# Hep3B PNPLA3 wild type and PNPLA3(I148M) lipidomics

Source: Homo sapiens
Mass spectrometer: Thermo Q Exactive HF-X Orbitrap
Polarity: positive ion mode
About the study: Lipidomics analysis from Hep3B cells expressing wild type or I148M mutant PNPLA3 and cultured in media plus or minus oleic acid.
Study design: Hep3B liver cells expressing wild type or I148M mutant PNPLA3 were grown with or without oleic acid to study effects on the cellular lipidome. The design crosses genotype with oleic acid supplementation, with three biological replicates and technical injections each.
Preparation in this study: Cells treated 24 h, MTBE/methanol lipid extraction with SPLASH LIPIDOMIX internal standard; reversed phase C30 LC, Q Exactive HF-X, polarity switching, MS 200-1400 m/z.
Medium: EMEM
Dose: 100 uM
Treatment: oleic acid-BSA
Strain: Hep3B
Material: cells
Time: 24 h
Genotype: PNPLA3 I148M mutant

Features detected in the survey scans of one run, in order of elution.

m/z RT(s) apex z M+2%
890.8162 1283 4.8e6 1 -
704.6308 1283 1.4e6 - -
851.7881 1283 1.1e6 - -
1846.6838 1283 9.9e5 1 -
271.1514 1283 8.9e5 - -
875.7880 1283 8.3e5 - -
1858.6811 1283 7.9e5 - -
512.3004 1283 7.9e5 - -
639.5811 1283 7.9e5 - -
739.5739 1283 7.6e5 - -
1011.8368 1283 7.4e5 - -
723.6013 1284 5.7e6 1 -
862.8215 1284 4.9e6 1 -
939.7775 1284 4.0e6 1 29
974.8721 1284 3.9e6 1 22
746.6580 1284 3.3e6 - -
1820.6672 1284 2.2e6 1 -
1620.4687 1284 1.2e6 - -
1393.2478 1284 1.2e6 1 -
589.5550 1284 1.0e6 - -
760.6723 1284 8.9e5 - -
746.5629 1284 8.0e5 - -
204.0977 1284 7.8e5 - -
452.3938 1284 7.8e5 - -
1080.9490 1284 7.1e5 - -
822.7547 1284 7.1e5 - -
786.5991 1284 7.0e5 - -
970.8787 1285 8.3e6 - -
619.5655 1285 5.8e6 1 10
591.5339 1285 2.7e6 1 -
942.8479 1285 2.5e6 1 -
274.2736 1285 2.0e6 - -
526.4309 1285 1.7e6 - -
1793.6459 1285 1.6e6 1 88
918.9319 1285 1.5e6 1 -
864.7969 1285 1.4e6 1 -
563.5392 1285 1.4e6 - -
1593.4471 1285 1.2e6 1 59
600.4676 1285 1.1e6 - -
713.6551 1285 1.1e6 - -
702.5359 1285 9.3e5 - -
927.0430 1285 8.5e5 - -
408.3680 1285 6.1e5 - -
948.8560 1286 3.9e6 1 27
913.7617 1286 3.8e6 1 25
760.5826 1286 1.4e6 1 -
885.0876 1286 1.1e6 - -
584.4726 1286 9.4e5 - -
564.5423 1286 9.0e5 - -
234.0969 1286 8.6e5 - -
420.3181 1286 7.0e5 - -
1330.2212 1286 6.2e5 - -
996.8942 1287 3.5e6 1 -
1060.9262 1287 3.2e6 1 54
1039.8648 1287 1.5e6 1 29
1767.6337 1287 1.5e6 1 76
707.6055 1287 1.2e6 - -
1027.9113 1287 1.1e6 - -
1079.9452 1287 8.6e5 - -
593.5499 1288 3.2e6 1 -
836.8055 1288 3.0e6 1 19
504.0407 1288 8.1e5 - -
871.7725 1288 5.5e6 1 -
565.5184 1288 1.9e6 1 -
1265.1871 1288 1.8e6 - -
381.3514 1288 1.7e6 - -
887.7471 1288 1.5e6 - -
565.5661 1288 9.7e5 - -
546.2850 1288 6.8e5 - -
1022.9098 1288 6.8e5 - -
1504.4058 1288 6.0e5 - -
876.8009 1289 6.7e6 1 -
654.6183 1289 4.0e6 - -
980.8638 1289 3.2e6 1 -
874.7841 1289 2.3e6 - -
850.7835 1289 2.3e6 - -
848.7701 1289 1.6e6 - -
1317.2181 1289 1.5e6 1 -
756.6641 1289 1.0e6 - -
1355.2342 1289 8.9e5 - -
285.2422 1289 7.3e5 - -
1381.2495 1290 6.8e6 1 53
749.6201 1290 3.4e6 1 -
989.8470 1290 2.2e6 - -
282.2788 1290 1.3e6 - -
680.6367 1290 8.5e5 - -
683.6076 1291 4.6e6 - -
1014.9034 1292 7.8e6 1 32
979.8084 1292 6.4e6 1 34
1000.9251 1292 3.7e6 1 -
951.2505 1292 2.9e6 - -
1925.7388 1292 2.4e6 1 -
960.0298 1292 2.3e6 - -
1904.6884 1292 2.0e6 1 80
1690.4645 1292 1.2e6 - -
632.6340 1292 1.1e6 - -
1071.0049 1292 9.4e5 - -
239.9726 1292 8.5e5 - -
999.9087 1293 2.8e6 - -
998.9055 1293 2.1e6 - -
